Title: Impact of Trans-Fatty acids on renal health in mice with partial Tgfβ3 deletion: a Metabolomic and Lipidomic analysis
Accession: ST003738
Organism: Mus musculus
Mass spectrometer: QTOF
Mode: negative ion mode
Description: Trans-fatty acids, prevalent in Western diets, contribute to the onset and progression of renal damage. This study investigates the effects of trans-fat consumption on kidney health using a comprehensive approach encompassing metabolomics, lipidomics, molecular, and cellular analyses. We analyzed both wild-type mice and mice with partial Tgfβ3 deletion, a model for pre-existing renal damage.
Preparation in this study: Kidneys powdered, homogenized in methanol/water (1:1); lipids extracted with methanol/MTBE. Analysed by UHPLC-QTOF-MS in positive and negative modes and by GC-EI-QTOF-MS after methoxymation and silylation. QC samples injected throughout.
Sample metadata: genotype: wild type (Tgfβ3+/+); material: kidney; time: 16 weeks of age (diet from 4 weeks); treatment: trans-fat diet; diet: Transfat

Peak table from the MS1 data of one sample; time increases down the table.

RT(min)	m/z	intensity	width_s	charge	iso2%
19.53	162.839	1.1e3	211	-	-
19.53	1103.141	1.0e3	161	-	-
19.55	375.951	2.5e3	232	-	-
19.55	744.047	1.0e3	197	-	-
19.56	1117.139	1.3e3	171	1	-
19.56	181.926	1.0e3	18	-	-
19.56	258.982	8.3e2	10	-	-
19.56	443.830	8.3e2	46	-	-
19.58	180.917	9.1e2	7	-	-
19.60	330.952	1.3e3	12	-	-
19.60	790.550	1.1e3	31	-	-
19.60	499.968	1.0e3	26	-	-
19.60	860.637	9.2e2	17	-	-
19.61	180.900	1.2e3	160	-	-
19.61	295.991	1.0e3	33	-	-
19.61	1104.133	8.9e2	127	-	-
19.61	914.667	8.7e2	38	-	-
19.63	1116.140	1.7e3	170	-	-
19.65	160.988	1.5e3	8	-	-
19.66	804.461	1.5e3	14	1	53
19.66	756.672	9.0e2	13	-	-
19.68	794.432	1.6e3	12	1	76
19.68	255.010	9.7e2	157	-	-
19.68	814.490	8.8e2	8	-	-
19.68	209.927	8.4e2	13	-	-
19.70	294.182	8.3e2	29	-	-
19.75	1101.146	1.2e3	162	-	-
19.75	94.995	1.0e3	73	-	-
19.80	711.626	3.0e3	10	1	-
19.81	780.578	8.8e2	7	-	-
19.83	160.985	1.4e3	7	-	-
19.83	776.571	1.3e3	12	1	-
19.83	773.498	1.0e3	6	-	-
19.83	779.571	9.6e2	10	-	-
19.85	1125.170	1.8e3	183	-	-
19.85	648.630	1.4e3	9	1	-
19.85	762.621	1.0e3	12	-	-
19.85	787.530	9.8e2	13	-	-
19.85	57.951	9.5e2	19	-	-
19.86	726.661	1.0e3	12	-	-
19.86	1027.128	8.4e2	5	-	-
19.91	163.924	9.9e2	30	-	-
19.91	104.929	9.6e2	36	-	-
19.93	1115.143	1.6e3	171	-	-
19.93	176.952	1.2e3	66	-	-
19.93	129.937	8.7e2	16	-	-
19.95	598.007	8.8e2	80	-	-
19.96	818.066	9.6e2	152	-	-
19.96	329.958	8.6e2	13	-	-
20.00	1174.165	1.4e3	138	1	98
20.00	1184.193	1.0e3	126	-	-
20.01	596.007	1.4e3	213	-	-
20.01	1166.133	9.0e2	58	-	-
20.03	833.513	8.5e2	7	-	-
20.05	173.871	8.5e2	23	-	-
20.06	1186.188	9.1e2	115	-	-
20.10	235.943	2.8e3	15	-	-
20.11	250.145	1.0e3	29	-	-
20.15	522.965	1.0e3	32	-	-
20.16	160.842	1.2e3	230	-	-
20.18	381.232	8.4e2	39	-	-
20.20	928.681	2.6e3	58	1	-
20.20	523.988	1.0e3	77	-	-
20.25	460.000	8.5e2	9	-	-
20.26	1191.159	1.1e3	157	-	-
20.26	270.975	9.1e2	68	-	-
20.28	165.938	8.9e2	15	-	-
20.28	1144.924	8.6e2	6	-	-
20.28	778.956	8.3e2	13	-	-
20.30	862.700	1.2e3	58	-	-
20.30	474.977	1.0e3	76	-	-
20.30	1072.929	8.8e2	15	-	-
20.35	522.967	1.1e3	8	-	-
20.35	142.897	9.7e2	79	-	-
20.35	340.984	9.1e2	13	-	-
20.35	166.924	9.0e2	67	-	-
20.36	740.677	1.1e3	25	-	-
20.36	192.929	8.4e2	12	-	-
20.38	1188.165	1.2e3	162	-	-
20.41	995.665	1.9e3	62	-	-
20.41	1201.186	1.1e3	160	-	-
20.41	1063.651	9.7e2	42	-	-
20.43	918.669	1.6e3	16	1	-
20.43	328.903	8.9e2	13	-	-
20.46	996.668	1.1e3	67	-	-
20.46	180.915	1.1e3	13	-	-
20.46	90.905	9.6e2	37	-	-
20.46	766.694	8.5e2	9	-	-
20.48	235.942	3.0e3	14	-	-
20.50	148.954	9.4e2	43	-	-
20.50	576.974	8.3e2	15	-	-
20.55	301.931	1.0e3	155	-	-
20.56	1198.189	1.4e3	163	-	-
20.58	165.979	8.5e2	7	-	-
20.60	1047.937	9.9e2	274	-	-
20.61	198.938	8.4e2	10	-	-
20.61	270.979	8.3e2	8	-	-
20.61	1028.122	8.3e2	13	-	-
20.63	1185.194	8.8e2	130	-	-
20.65	1190.159	1.4e3	155	-	-
20.65	1199.189	1.3e3	165	-	-
20.65	94.919	8.7e2	24	-	-
20.66	1189.163	1.2e3	147	-	-
20.66	1172.210	9.2e2	12	-	-
20.66	117.934	8.6e2	15	-	-
20.68	94.921	9.6e2	26	-	-
20.68	250.145	9.2e2	28	-	-
20.73	204.956	9.9e2	18	-	-
20.75	324.887	8.9e2	7	-	-
20.76	330.897	1.0e3	73	-	-
20.76	450.978	9.4e2	11	-	-
20.78	340.984	8.4e2	18	-	-
20.80	318.979	1.2e3	41	-	-
20.80	291.885	9.6e2	23	-	-
20.81	157.931	9.0e2	13	-	-
20.81	784.702	8.9e2	13	-	-
20.85	117.000	1.8e3	87	-	-
20.85	116.986	1.2e3	43	-	-
20.86	105.014	9.9e2	12	-	-
20.86	117.935	8.7e2	10	-	-
20.88	180.899	1.4e3	20	-	-
20.88	291.883	8.3e2	11	-	-
20.90	180.915	1.1e3	20	-	-
20.90	327.184	9.2e2	20	-	-
20.91	174.878	9.6e2	56	-	-
20.93	122.932	8.7e2	52	-	-
20.95	146.960	2.0e3	12	-	-
20.95	241.058	8.7e2	6	-	-
20.95	172.990	8.3e2	15	-	-
20.95	1249.181	8.3e2	8	-	-
20.96	604.982	8.4e2	76	-	-
21.00	722.666	9.3e2	13	-	-
21.00	530.866	8.5e2	17	-	-
21.03	154.992	9.9e2	32	-	-
21.08	160.977	1.9e3	7	-	-
21.08	163.924	9.1e2	62	-	-
21.08	1022.932	8.4e2	20	-	-
21.13	116.986	1.2e3	17	-	-
21.15	118.980	9.0e2	32	-	-
21.15	176.909	8.9e2	31	-	-
21.15	129.880	8.8e2	36	-	-
21.16	310.961	1.1e3	30	-	-
21.16	188.943	9.6e2	6	-	-
21.16	439.888	9.1e2	8	-	-
21.18	1200.186	1.3e3	168	-	-
21.18	289.936	8.8e2	60	-	-
21.18	291.883	8.8e2	10	-	-
21.20	129.867	8.9e2	11	-	-
21.21	180.915	1.4e3	19	-	-
21.21	374.986	9.0e2	28	-	-
21.21	1248.185	8.5e2	73	1	-
21.23	1250.180	1.2e3	126	1	73
21.23	526.976	9.1e2	19	-	-
21.25	114.949	9.6e2	19	-	-
21.25	201.941	8.6e2	18	-	-
21.26	456.861	9.3e2	57	-	-
21.28	181.992	1.1e3	15	-	-
21.28	322.890	1.1e3	25	-	-
21.28	1024.936	9.8e2	62	-	-
21.30	306.918	1.2e3	95	-	-
21.31	144.923	8.8e2	19	-	-
21.33	160.984	2.1e3	9	-	-
21.33	375.843	9.6e2	5	-	-
21.33	371.900	9.2e2	18	-	-
21.35	146.960	2.0e3	19	-	-
21.35	588.967	1.1e3	7	-	-
21.36	129.937	1.1e3	507	-	-
21.36	1192.157	9.1e2	124	-	-
21.36	270.978	8.9e2	46	-	-
21.38	768.709	1.2e3	24	1	-
21.38	86.954	1.0e3	61	-	-
21.38	1274.206	1.0e3	138	-	-
21.40	250.145	1.1e3	36	-	-
21.41	144.943	1.0e3	73	-	-
21.41	151.895	9.8e2	62	-	-
21.43	1262.185	9.3e2	95	-	-
21.45	136.863	9.0e2	16	-	-
21.46	174.878	1.1e3	86	-	-
21.46	181.992	1.1e3	21	-	-
21.48	116.986	1.1e3	8	-	-
21.48	308.978	8.3e2	12	-	-
21.50	248.901	9.1e2	6	-	-
21.51	160.989	2.3e3	121	-	-
21.51	180.908	1.3e3	14	-	-
21.51	488.831	9.5e2	52	-	-
21.51	439.889	8.6e2	32	-	-
21.51	660.821	8.5e2	13	-	-
21.51	290.936	8.4e2	22	-	-
21.53	122.933	1.0e3	32	-	-
21.53	105.014	8.8e2	9	-	-
21.53	538.968	8.8e2	21	-	-
21.58	398.884	1.0e3	58	-	-
21.58	1264.179	9.7e2	117	-	-
21.58	339.987	9.3e2	26	-	-
21.60	180.914	1.2e3	7	-	-
21.60	118.980	9.5e2	5	-	-
21.66	104.957	1.1e3	64	-	-
21.66	117.935	8.4e2	35	-	-
21.68	410.988	1.1e3	7	-	-
21.68	462.878	9.2e2	64	-	-
21.68	1054.953	8.7e2	12	-	-
21.70	792.955	9.8e2	53	-	-
21.70	524.848	9.1e2	12	-	-
21.70	526.977	9.0e2	45	-	-
21.71	412.985	8.9e2	12	-	-
21.71	241.058	8.8e2	19	-	-
21.75	1138.920	1.2e3	653	-	-
21.75	374.987	8.8e2	5	-	-
21.75	295.990	8.3e2	9	-	-
21.76	114.949	1.1e3	26	-	-
21.76	319.890	9.7e2	28	-	-
21.76	199.899	9.2e2	9	-	-
21.76	178.992	9.0e2	10	-	-
21.78	122.933	1.0e3	27	-	-
21.80	310.961	1.0e3	14	-	-
21.80	129.880	9.3e2	22	-	-
21.80	1051.943	8.8e2	33	-	-
21.80	521.991	8.6e2	40	-	-
21.81	238.933	9.1e2	19	-	-
21.83	219.967	9.8e2	17	-	-
21.83	117.936	8.3e2	11	-	-
21.85	328.903	1.1e3	122	-	-
21.85	1024.941	1.0e3	15	-	-
21.85	604.982	9.5e2	16	-	-
21.86	291.886	9.7e2	27	-	-
21.88	188.946	1.1e3	24	-	-
21.88	202.939	1.1e3	52	-	-
21.88	163.925	1.0e3	88	-	-
21.88	340.984	1.0e3	106	-	-
21.88	94.920	9.0e2	15	-	-
21.88	1272.207	9.0e2	118	-	-
21.88	240.063	8.8e2	5	-	-
21.90	782.724	8.6e2	11	-	-
21.91	666.839	8.5e2	16	-	-
21.93	116.986	1.4e3	35	-	-
21.93	806.974	1.2e3	172	-	-
21.93	178.978	1.1e3	37	-	-
21.93	93.035	1.0e3	19	-	-
21.93	176.909	8.4e2	22	-	-
21.95	209.927	1.1e3	131	-	-
21.95	1273.207	1.1e3	126	-	-
21.95	233.946	8.4e2	11	-	-
21.98	160.976	2.2e3	31	-	-
22.01	146.960	2.1e3	9	-	-
22.05	166.994	1.2e3	238	-	-
22.05	166.924	1.2e3	70	-	-
22.06	118.980	1.1e3	68	-	-
22.06	266.151	1.0e3	23	-	-
22.06	131.969	9.0e2	36	-	-
22.08	404.977	9.8e2	41	-	-
22.08	310.962	8.5e2	25	-	-
22.08	810.960	8.4e2	13	-	-
22.08	632.970	8.4e2	15	-	-
22.10	878.949	9.6e2	9	-	-
22.10	297.047	8.8e2	37	-	-
22.11	99.945	1.3e3	8	-	-
22.11	291.884	8.4e2	16	-	-
22.13	160.985	2.2e3	16	-	-
22.16	596.005	8.8e2	20	-	-
22.16	906.950	8.4e2	35	-	-
22.18	786.839	9.3e2	24	-	-
22.20	136.921	1.1e3	8	-	-
22.21	530.865	9.2e2	35	-	-
22.25	201.941	9.9e2	40	-	-
22.25	1263.183	9.3e2	115	-	-
22.25	439.888	8.9e2	27	-	-
22.26	180.913	1.4e3	8	-	-
22.26	770.957	8.9e2	11	-	-
22.28	322.890	9.5e2	14	-	-
22.28	256.893	8.7e2	48	-	-
22.31	752.714	9.5e2	7	-	-
22.31	473.286	8.7e2	14	-	-
22.33	324.886	9.7e2	101	-	-
22.33	265.971	8.6e2	49	-	-
22.35	796.741	1.3e3	13	-	-
22.35	360.989	1.2e3	22	-	-
22.35	632.970	9.1e2	52	-	-
22.36	202.942	1.2e3	21	-	-
22.36	86.954	9.5e2	64	-	-
22.38	188.943	9.2e2	13	-	-
22.40	231.931	1.3e3	280	-	-
22.40	308.981	8.8e2	22	-	-
22.40	488.831	8.3e2	50	-	-
22.41	160.842	1.1e3	83	-	-
22.43	374.986	1.5e3	66	-	-
22.43	797.743	8.3e2	8	-	-
22.45	181.992	1.5e3	125	-	-
22.45	260.997	1.2e3	28	-	-
22.46	556.971	9.2e2	40	-	-
22.46	340.204	9.2e2	17	-	-
22.48	524.973	2.2e3	171	-	-
22.48	188.947	1.2e3	32	-	-
22.48	330.898	8.9e2	41	-	-
22.50	460.985	1.4e3	135	-	-
22.50	322.889	1.2e3	13	-	-
22.51	656.964	1.2e3	208	-	-
22.51	590.970	1.1e3	153	-	-
22.55	254.987	1.7e3	67	-	-
22.55	154.992	1.5e3	119	-	-
22.55	490.975	9.6e2	24	-	-
22.56	1262.186	9.2e2	12	-	-
22.56	291.886	9.0e2	17	-	-
22.58	822.945	2.3e3	530	-	-
22.60	104.996	1.3e3	98	-	-
22.60	174.878	9.3e2	31	-	-
22.60	322.978	9.1e2	23	-	-
22.61	890.950	2.3e3	232	-	-
22.61	204.956	1.3e3	115	-	-
22.61	712.837	9.8e2	59	-	-
22.61	139.006	9.3e2	18	-	-
22.63	231.989	2.9e3	117	-	-
22.63	940.947	1.9e3	656	-	-
22.63	660.971	1.5e3	163	-	-
22.63	304.983	1.4e3	116	-	-
22.63	180.908	1.3e3	10	-	-
22.63	165.979	8.7e2	40	-	-
22.65	746.964	1.9e3	171	-	-
22.65	372.975	1.5e3	177	-	-
22.65	412.978	1.1e3	50	-	-
22.65	257.920	9.5e2	24	-	-
22.65	1115.988	9.4e2	226	-	-
22.65	770.958	9.4e2	134	-	-
22.65	225.897	8.4e2	7	-	-
22.66	690.964	1.5e3	157	-	-
22.68	628.965	1.7e3	125	-	-
22.68	574.970	1.7e3	126	-	-
22.68	596.976	1.2e3	130	-	-
22.68	120.991	1.0e3	9	-	-
22.68	629.944	8.3e2	14	-	-
22.70	170.988	1.6e3	96	-	-
22.70	1022.933	9.6e2	90	-	-
22.71	146.960	2.0e3	7	-	-
22.71	560.978	1.8e3	121	-	-
22.71	474.979	1.5e3	140	-	-
22.71	710.966	1.3e3	486	-	-
22.71	424.984	1.3e3	179	-	-
22.71	324.991	1.0e3	30	-	-
22.71	786.841	9.2e2	21	-	-
22.73	796.960	2.0e3	445	-	-
22.73	500.976	2.0e3	100	-	-
22.73	344.979	1.9e3	126	-	-
22.73	462.973	1.5e3	135	-	-
22.73	538.970	1.2e3	107	-	-
22.73	151.895	1.1e3	31	-	-
22.73	236.978	1.0e3	13	-	-
22.73	410.987	9.9e2	58	-	-
22.73	554.978	8.9e2	34	-	-
22.73	203.941	8.6e2	13	-	-
22.73	176.909	8.4e2	9	-	-
22.75	674.959	2.1e3	179	-	-
22.75	626.969	2.0e3	54	-	-
22.75	131.996	1.3e3	70	-	-
22.75	174.997	1.2e3	119	-	-
22.75	266.151	8.4e2	36	-	-
22.76	712.954	3.2e3	174	-	-
22.76	269.131	1.2e3	35	-	-
22.76	760.963	1.2e3	244	-	-
22.76	240.062	1.1e3	100	-	-
22.76	186.981	9.8e2	61	-	-
22.76	1162.916	8.6e2	8	-	-
22.78	662.958	3.1e3	196	-	-
22.78	794.621	3.0e3	11	1	-
22.78	612.961	2.9e3	148	-	-
22.78	812.943	2.7e3	197	-	-
22.78	512.970	2.3e3	124	-	-
22.78	204.983	2.2e3	169	-	-
22.78	576.973	1.7e3	122	-	-
22.78	1012.928	1.5e3	75	-	-
22.78	728.959	1.4e3	192	-	-
22.78	99.945	1.4e3	29	-	-
22.78	114.949	1.2e3	23	-	-
22.78	606.968	9.9e2	76	-	-
22.78	324.885	9.6e2	10	-	-
22.78	152.899	9.3e2	10	-	-
22.78	217.953	9.1e2	69	-	-
22.80	562.965	2.5e3	134	-	-
22.80	94.995	2.2e3	102	-	-
22.80	180.900	1.7e3	15	-	-
22.80	270.980	1.3e3	94	-	-
22.80	546.979	1.2e3	116	-	-
22.80	354.980	1.2e3	121	-	-
22.81	862.939	2.3e3	384	-	-
22.81	428.977	2.2e3	140	-	-
22.81	676.966	2.1e3	124	-	-
22.81	148.955	1.7e3	150	-	-
22.81	362.945	1.4e3	13	-	-
22.81	706.961	1.4e3	175	-	-
22.81	202.940	1.4e3	80	-	-
22.81	404.978	1.2e3	88	-	-
22.81	308.979	9.6e2	20	-	-
22.81	200.941	9.0e2	8	-	-
22.83	473.285	1.1e3	65	-	-
22.83	297.047	9.9e2	20	-	-
22.83	233.027	8.9e2	17	-	-
22.83	139.891	8.4e2	7	-	-
22.86	110.978	3.0e3	382	-	-
22.86	672.956	2.2e3	185	-	-
22.86	640.967	1.5e3	169	-	-
22.86	540.973	9.2e2	50	-	-
22.88	394.976	3.0e3	109	-	-
